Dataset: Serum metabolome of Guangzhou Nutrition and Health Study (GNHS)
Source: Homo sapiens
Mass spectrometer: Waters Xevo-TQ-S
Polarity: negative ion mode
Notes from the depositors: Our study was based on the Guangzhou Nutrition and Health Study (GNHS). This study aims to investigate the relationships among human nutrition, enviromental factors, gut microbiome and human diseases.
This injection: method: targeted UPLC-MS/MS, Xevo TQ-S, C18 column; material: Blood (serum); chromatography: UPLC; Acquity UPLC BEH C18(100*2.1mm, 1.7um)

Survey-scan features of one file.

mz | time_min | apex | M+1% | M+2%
416.100 | 13.04 | 3.9e6 | - | -
416.100 | 13.37 | 2.0e3 | - | -
422.100 | 13.55 | 9.9e4 | - | -
416.100 | 13.68 | 1.4e3 | - | -
432.100 | 13.88 | 5.4e5 | - | -
